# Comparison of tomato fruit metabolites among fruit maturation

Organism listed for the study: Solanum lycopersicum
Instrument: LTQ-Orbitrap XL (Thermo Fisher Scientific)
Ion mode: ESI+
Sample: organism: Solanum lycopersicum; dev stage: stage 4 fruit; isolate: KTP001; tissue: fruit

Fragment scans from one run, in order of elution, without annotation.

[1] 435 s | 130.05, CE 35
83.83   33, 129.89   100

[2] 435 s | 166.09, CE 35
119.88   100, 148.94   5, 165.94   29

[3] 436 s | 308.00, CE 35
174.85   4, 178.86   6, 201.97   14, 243.97   53, 245.00   9
265.90   34, 279.89   84, 289.55   4, 290.16   10, 307.90   100

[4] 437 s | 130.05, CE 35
83.86   32, 129.89   100

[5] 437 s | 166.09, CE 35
119.91   100, 149.01   4, 165.90   30

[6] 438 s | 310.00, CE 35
128.93   12, 129.94   25, 131.03   9, 146.98   100, 148.07   49
203.87   6, 244.05   13, 245.94   31, 247.07   11, 263.02   4
264.00   10, 267.97   26, 281.94   75, 291.14   7, 292.13   12
309.95   72

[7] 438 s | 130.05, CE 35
83.83   33, 129.83   100

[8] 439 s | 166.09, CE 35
119.95   100, 148.95   5, 165.95   30

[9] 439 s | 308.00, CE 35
178.87   12, 201.97   13, 208.93   5, 243.96   55, 245.05   8
265.87   48, 280.01   100, 290.15   10, 290.99   4, 307.90   95

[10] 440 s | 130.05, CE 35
83.83   31, 129.89   100

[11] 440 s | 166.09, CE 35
119.91   100, 148.88   5, 165.98   29

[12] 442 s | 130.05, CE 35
83.81   33, 129.86   100

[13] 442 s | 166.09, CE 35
119.88   100, 148.99   5, 165.94   28

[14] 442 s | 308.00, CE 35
179.02   11, 201.97   12, 207.94   3, 209.01   5, 243.97   45
245.02   8, 265.91   38, 279.90   85, 290.05   7, 290.94   4
307.92   100

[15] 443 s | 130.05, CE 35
83.83   32, 129.88   100

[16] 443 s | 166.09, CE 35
119.90   100, 148.99   5, 165.96   29

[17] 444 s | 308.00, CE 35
178.98   10, 201.86   13, 208.96   4, 243.93   51, 244.95   11
265.85   38, 279.96   96, 290.05   8, 291.00   4, 307.94   100

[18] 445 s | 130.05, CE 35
83.81   33, 129.88   100

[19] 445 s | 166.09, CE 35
119.89   100, 148.97   4, 165.91   28

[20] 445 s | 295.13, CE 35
120.02   11, 165.89   100, 278.01   6

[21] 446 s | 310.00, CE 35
113.85   7, 129.92   11, 146.92   31, 147.97   19, 201.83   6
203.94   10, 243.98   14, 245.92   29, 246.93   10, 264.08   6
267.83   34, 281.99   100, 292.12   9, 309.88   91

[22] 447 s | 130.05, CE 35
83.78   33, 129.81   100

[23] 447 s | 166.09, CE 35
119.94   100, 148.95   4, 165.93   26

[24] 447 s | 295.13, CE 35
119.93   12, 165.94   100, 278.04   5

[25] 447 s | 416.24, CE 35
254.09   100

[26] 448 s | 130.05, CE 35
83.86   32, 129.86   100

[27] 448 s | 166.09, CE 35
119.87   100, 148.85   5, 165.91   28

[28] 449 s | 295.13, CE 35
119.94   12, 165.91   100, 278.09   5

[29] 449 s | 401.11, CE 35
303.02   100

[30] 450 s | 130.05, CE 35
83.83   33, 129.83   100

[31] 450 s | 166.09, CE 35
119.90   100, 148.92   5, 165.97   26

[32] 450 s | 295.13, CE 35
119.92   11, 165.95   100, 278.02   6

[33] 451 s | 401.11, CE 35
303.09   100

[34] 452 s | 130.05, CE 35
83.81   32, 129.87   100

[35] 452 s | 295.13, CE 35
119.92   12, 165.95   100, 278.02   5

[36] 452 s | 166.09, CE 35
119.85   100, 148.91   5, 165.94   26

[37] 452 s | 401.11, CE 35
303.10   100

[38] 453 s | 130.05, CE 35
83.84   32, 129.84   100

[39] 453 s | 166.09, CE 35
119.91   100, 148.93   5, 165.91   27

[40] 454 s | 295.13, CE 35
119.98   9, 166.00   100, 278.14   4

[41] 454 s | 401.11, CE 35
303.07   100

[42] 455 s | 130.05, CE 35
83.81   32, 129.84   100

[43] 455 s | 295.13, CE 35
119.96   9, 165.94   100, 278.08   4

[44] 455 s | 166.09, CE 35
119.87   100, 148.93   4, 165.94   28

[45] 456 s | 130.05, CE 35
83.80   33, 129.80   100

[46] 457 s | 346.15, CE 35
106.96   6, 148.89   9, 166.89   26, 179.95   58, 183.88   15
215.03   14, 232.99   100, 245.04   11, 257.03   22, 274.93   79
292.84   53, 328.69   44

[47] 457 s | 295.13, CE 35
119.96   11, 165.94   100, 278.04   5

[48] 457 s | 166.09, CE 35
119.92   100, 148.89   4, 165.95   28

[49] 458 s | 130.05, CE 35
83.81   34, 129.83   100

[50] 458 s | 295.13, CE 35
119.94   12, 165.94   100, 278.01   5

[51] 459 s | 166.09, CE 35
119.89   100, 148.90   5, 165.94   27
